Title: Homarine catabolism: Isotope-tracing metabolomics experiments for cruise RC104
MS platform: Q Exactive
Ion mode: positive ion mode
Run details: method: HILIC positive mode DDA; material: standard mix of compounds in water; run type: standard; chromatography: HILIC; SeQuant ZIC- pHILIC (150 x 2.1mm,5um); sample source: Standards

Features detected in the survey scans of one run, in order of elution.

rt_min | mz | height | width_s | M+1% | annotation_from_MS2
16.62 | 233.1495 | 5.3e4 | 22 | 16 |
16.62 | 215.1753 | 3.8e4 | 19 | - |
16.64 | 130.0863 | 1.2e5 | 23 | - | C6H12NO2+
16.64 | 141.1385 | 8.1e4 | 28 | 11 |
16.64 | 190.1568 | 3.4e4 | 24 | - |
16.67 | 143.1543 | 3.2e4 | 28 | - |
16.69 | 82.0143 | 1.2e5 | 10 | - |
16.72 | 152.0472 | 1.3e5 | 411 | - |
16.72 | 198.0092 | 2.9e4 | 33 | - |
16.92 | 95.0496 | 6.7e4 | 13 | - |
16.97 | 94.5461 | 5.5e4 | 58 | - |
17.20 | 95.0496 | 6.5e4 | 17 | - |
17.27 | 82.0143 | 1.2e5 | 55 | - |
17.34 | 198.0092 | 2.8e4 | 17 | - |
17.41 | 95.0495 | 7.1e4 | 8 | - |
17.43 | 94.5460 | 5.3e4 | 55 | - |
17.43 | 94.5471 | 4.1e4 | 36 | - |
17.53 | 95.0496 | 6.4e4 | 8 | - |
17.78 | 95.0496 | 7.6e4 | 12 | - |
17.82 | 82.0143 | 1.2e5 | 14 | - |
17.99 | 82.0143 | 1.2e5 | 15 | - |
18.17 | 95.0496 | 6.9e4 | 11 | - |
18.17 | 94.5461 | 4.8e4 | 21 | - |
18.27 | 95.0496 | 8.3e4 | 11 | - |
18.51 | 75.0559 | 5.1e4 | 282 | - |
18.58 | 82.0143 | 1.2e5 | 27 | - |
18.62 | 95.0496 | 1.1e5 | 21 | - |
18.69 | 82.0143 | 1.3e5 | 36 | - |
18.86 | 94.5460 | 5.2e4 | 39 | - |
18.88 | 95.0496 | 9.5e4 | 16 | - |
19.27 | 95.0496 | 9.1e4 | 18 | - |
19.41 | 82.0143 | 1.3e5 | 17 | - |
19.41 | 95.0496 | 9.1e4 | 7 | - |
19.55 | 95.0496 | 9.5e4 | 8 | - |
19.62 | 82.0143 | 1.2e5 | 7 | - |
19.78 | 94.5460 | 5.3e4 | 69 | - |
19.80 | 82.0143 | 1.3e5 | 22 | - |
19.85 | 95.0496 | 1.1e5 | 29 | - |
19.97 | 198.0009 | 4.9e4 | 460 | - |
20.22 | 95.0496 | 1.0e5 | 13 | - |
20.34 | 95.0496 | 9.1e4 | 6 | - |
20.36 | 94.5460 | 4.5e4 | 21 | - |
20.55 | 94.5462 | 4.7e4 | 48 | - |
20.60 | 95.0496 | 1.0e5 | 14 | - |
20.62 | 82.0143 | 1.2e5 | 30 | - |
20.85 | 82.0143 | 1.2e5 | 27 | - |
21.04 | 94.5467 | 4.2e4 | 45 | - |
21.07 | 95.0496 | 1.2e5 | 14 | - |
21.23 | 94.5460 | 4.8e4 | 32 | - |
21.37 | 95.0496 | 1.2e5 | 17 | - |
21.79 | 95.0496 | 1.3e5 | 8 | - |
21.91 | 94.5464 | 4.2e4 | 41 | - |
22.19 | 94.5463 | 4.8e4 | 43 | - |
22.23 | 95.0496 | 1.3e5 | 29 | - |
22.46 | 95.0496 | 1.3e5 | 7 | - |
22.79 | 95.0496 | 1.7e5 | 7 | - |
22.83 | 180.0027 | 5.3e4 | 274 | - |
22.85 | 94.5460 | 4.7e4 | 40 | - |
22.88 | 197.0168 | 5.5e4 | 429 | - |
22.90 | 95.0496 | 2.1e5 | 7 | - |
22.92 | 144.0429 | 4.3e4 | 387 | - |
22.92 | 145.0188 | 3.9e4 | 340 | - |
22.95 | 247.9830 | 1.3e5 | 357 | - |
22.95 | 245.0198 | 4.0e4 | 293 | - |
22.97 | 201.0300 | 5.7e4 | 436 | - |
23.04 | 203.9933 | 1.1e5 | 359 | 13 |
23.11 | 95.0496 | 2.4e5 | 12 | - |
23.11 | 111.0394 | 4.0e4 | 53 | - |
23.13 | 391.2839 | 5.0e4 | 11 | 34 |
23.13 | 259.0205 | 3.9e4 | 88 | 29 |
23.15 | 263.9605 | 2.9e4 | 82 | - |
23.18 | 219.9708 | 4.2e4 | 173 | - |
23.20 | 178.0140 | 4.0e4 | 77 | - |
23.22 | 94.5460 | 6.1e4 | 35 | - |
23.22 | 274.9979 | 4.2e4 | 347 | - |
23.25 | 155.9818 | 1.9e5 | 91 | 11 |
23.25 | 260.9973 | 3.5e4 | 436 | - |
23.25 | 314.9975 | 3.0e4 | 53 | - |
23.29 | 95.0496 | 3.6e5 | 11 | - |
23.29 | 175.9810 | 3.9e4 | 86 | - |
23.33 | 225.0205 | 5.1e4 | 79 | - |
23.35 | 257.9863 | 3.4e4 | 357 | - |
23.40 | 173.9924 | 4.7e4 | 60 | - |
23.40 | 130.9329 | 4.5e4 | 80 | - |
23.40 | 140.0042 | 2.8e4 | 54 | - |
23.40 | 215.1455 | 2.7e4 | 26 | - |
23.42 | 95.0496 | 4.0e5 | 9 | - |
23.51 | 216.0936 | 3.2e4 | 54 | - |
23.62 | 94.5465 | 6.2e4 | 53 | - |
23.64 | 216.0959 | 5.3e4 | 65 | - |
23.71 | 181.0308 | 1.2e5 | 10 | - |
23.73 | 77.0392 | 2.8e4 | 23 | - |
23.78 | 95.0496 | 5.5e5 | 20 | - |
23.93 | 216.0955 | 5.3e4 | 25 | - |
24.12 | 77.0392 | 3.3e4 | 27 | - |
24.15 | 142.0054 | 3.5e4 | 53 | - |
24.18 | 216.0959 | 5.6e4 | 15 | - |
24.20 | 181.0308 | 8.3e4 | 39 | - |
24.22 | 94.5460 | 5.7e4 | 28 | - |
24.24 | 213.9245 | 3.1e4 | 9 | - |
